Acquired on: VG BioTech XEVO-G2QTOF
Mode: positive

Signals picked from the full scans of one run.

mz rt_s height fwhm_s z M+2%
246.114 743 1.8e2 6 - -
399.201 743 1.6e2 7 - -
337.212 743 1.5e2 4 - -
251.180 743 1.3e2 8 - -
234.966 744 4.3e2 5 - -
275.122 744 1.9e2 7 - -
809.542 744 1.4e2 5 - -
255.157 744 1.3e2 6 - -
290.141 744 1.2e2 7 - -
367.194 745 3.3e2 3 - -
224.171 746 2.0e2 6 - -
347.186 746 1.8e2 10 - -
236.139 746 2.3e2 4 - -
242.288 746 2.0e2 5 - -
207.164 746 1.8e2 7 - -
231.097 746 1.7e2 5 - -
229.139 746 1.2e2 7 - -
363.159 747 2.5e2 7 - -
235.184 747 2.4e2 6 - -
231.105 747 2.3e2 10 - -
429.247 747 2.0e2 6 - -
189.052 747 1.6e2 5 - -
326.370 747 1.4e2 3 - -
526.239 747 1.2e2 6 - -
284.331 747 2.8e2 8 - -
279.096 747 1.6e2 7 - -
240.163 747 1.6e2 5 - -
565.140 747 1.2e2 4 - -
349.182 748 4.3e2 11 - -
569.365 748 2.6e2 4 - -
338.342 748 1.8e2 7 - -
254.152 748 3.6e2 5 - -
182.189 748 2.6e2 28 - -
538.170 748 2.1e2 3 - -
561.080 748 1.4e2 6 - -
247.114 749 1.3e2 3 - -
129.062 749 1.3e2 6 - -
350.177 749 1.3e2 7 - -
537.156 750 2.0e2 6 - -
365.165 750 3.3e2 13 - -
379.155 750 1.8e2 3 - -
100.075 750 1.6e2 4 - -
290.143 750 1.5e2 5 - -
383.189 750 1.2e2 10 - -
560.104 751 2.1e2 9 - -
112.020 751 1.4e2 4 - -
170.099 751 1.6e2 6 - -
354.409 753 4.2e2 9 - -
187.125 753 2.0e2 5 - -
369.207 753 1.7e2 4 - -
277.988 753 1.4e2 4 - -
115.086 753 1.4e2 10 - -
707.114 753 1.4e2 5 - -
130.123 753 1.3e2 6 - -
413.173 754 1.3e2 5 - -
560.095 754 3.4e2 11 - -
235.180 754 2.6e2 12 - -
187.128 754 2.0e2 15 - -
143.126 754 1.9e2 5 - -
375.217 754 1.7e2 5 - -
129.065 754 1.4e2 15 - -
246.121 754 1.4e2 6 - -
331.157 754 1.2e2 6 - -
224.166 755 3.4e2 6 - -
525.243 755 2.0e2 9 - -
122.928 755 2.0e2 5 - -
381.175 755 1.8e2 7 - -
242.289 755 1.8e2 3 - -
517.295 755 1.7e2 9 - -
365.186 755 1.3e2 9 - -
170.090 755 1.2e2 3 - -
236.143 755 3.4e2 12 - -
103.955 755 2.9e2 5 - -
111.090 755 2.9e2 12 - -
565.131 755 2.0e2 2 - -
519.291 755 1.8e2 4 - -
706.147 755 1.6e2 3 - -
353.198 755 1.5e2 6 - -
399.202 755 1.3e2 2 - -
379.145 755 1.2e2 3 - -
363.145 756 2.7e2 6 - -
59.060 757 1.2e2 4 - -
254.148 757 3.9e2 7 - -
102.073 757 2.1e2 5 - -
429.255 757 1.3e2 3 - -
353.210 758 2.5e2 7 - -
105.954 758 1.3e2 6 - -
383.183 758 2.0e2 9 - -
114.091 758 1.3e2 9 - -
275.119 758 1.3e2 7 - -
224.162 759 3.0e2 8 - -
565.156 759 2.8e2 6 - -
202.177 759 1.5e2 9 - -
251.183 759 1.3e2 7 - -
102.091 760 3.1e2 4 - -
363.153 760 2.8e2 9 - -
103.127 760 1.9e2 5 - -
526.221 760 1.2e2 19 - -
231.102 760 2.4e2 5 - -
363.166 760 2.1e2 6 - -
170.096 760 2.0e2 5 - -
321.136 760 1.5e2 6 - -
111.094 760 1.4e2 7 - -
189.961 762 1.6e2 6 - -
415.189 762 1.5e2 4 - -
427.154 762 1.3e2 4 - -
191.962 762 2.4e2 6 - -
251.186 762 1.9e2 3 - -
381.168 762 1.7e2 6 - -
143.122 763 2.0e2 6 - -
429.002 763 1.8e2 10 - -
121.067 763 1.6e2 7 - -
429.252 763 1.3e2 4 - -
124.087 763 4.2e2 11 - -
142.097 763 2.0e2 8 - -
202.180 763 1.4e2 6 - -
365.178 764 2.4e2 6 - -
170.093 764 2.0e2 3 - -
349.178 764 4.3e2 7 - -
231.098 764 2.9e2 7 - -
122.924 765 2.1e2 9 - -
233.076 765 1.5e2 3 - -
441.269 765 1.5e2 9 - -
125.084 765 1.5e2 3 - -
413.167 765 2.4e2 2 - -
207.159 765 2.4e2 4 - -
86.080 765 2.1e2 3 - -
275.125 765 2.1e2 3 - -
122.096 765 1.3e2 2 - -
124.083 766 1.6e2 3 - -
138.090 766 3.0e2 3 - -
91.009 768 3.2e2 5 - -
138.981 768 2.5e2 5 - -
136.060 768 2.2e2 6 - -
98.960 768 2.0e2 5 - -
102.033 770 3.9e2 4 - -
117.961 770 2.3e2 5 - -
110.522 770 1.7e2 5 - -
236.956 771 1.7e2 6 - -
137.964 771 4.1e2 6 - -
131.536 771 3.5e2 4 - -
141.963 771 2.2e2 7 - -
171.992 771 2.0e2 3 - -
186.962 771 1.8e2 3 - -
153.006 771 1.3e2 6 - -
143.039 772 3.3e2 4 - -
127.974 772 2.1e2 4 - -
242.979 772 1.9e2 4 - -
108.961 772 1.6e2 3 - -
190.976 772 1.2e2 3 - -
140.951 772 3.7e2 4 - -
169.000 772 2.0e2 3 - -
143.035 772 1.9e2 3 - -
170.969 773 2.5e2 3 - -
150.987 773 1.9e2 4 - -
111.984 773 1.2e2 2 - -
242.987 773 2.1e2 3 - -
158.007 774 4.1e2 3 - -
90.502 774 2.1e2 3 - -
113.962 774 1.9e2 5 - -
253.905 774 1.7e2 3 - -
124.957 774 1.2e2 5 - -
353.838 774 2.2e2 3 - -
249.914 775 3.8e2 2 - -
356.846 775 2.1e2 3 - -
167.997 775 4.0e2 6 - -
201.975 775 2.8e2 2 - -
200.974 775 1.5e2 2 - -
356.838 775 3.7e2 1 - -
160.984 775 3.5e2 3 2 -
166.988 775 1.8e2 2 - -
201.942 775 1.3e2 2 - -
160.980 775 3.2e2 2 - -
354.856 775 1.3e2 3 - -
229.934 775 2.4e2 1 - -
190.957 775 2.0e2 1 - -
243.887 776 2.7e2 2 - -
341.808 776 2.6e2 2 - -
161.983 776 1.6e2 1 - -
108.961 776 1.5e2 6 - -
196.996 776 1.4e2 2 - -
258.886 776 2.8e2 3 - -
140.951 776 2.8e2 2 - -
151.979 776 2.1e2 2 - -
127.973 776 2.0e2 5 - -
125.960 776 1.8e2 2 - -
141.983 776 3.8e2 7 - -
111.520 776 3.0e2 8 - -
143.042 776 2.3e2 10 - -
313.901 776 1.3e2 8 - -
139.468 776 1.2e2 3 - -
283.912 777 2.4e2 7 - -
146.980 777 2.2e2 6 - -
91.504 777 2.1e2 8 - -
102.033 777 1.6e2 4 - -
183.963 777 2.7e2 6 - -
130.007 779 3.8e2 7 - -
102.014 779 2.6e2 9 - -
143.036 779 2.3e2 8 - -
113.015 779 2.1e2 8 - -
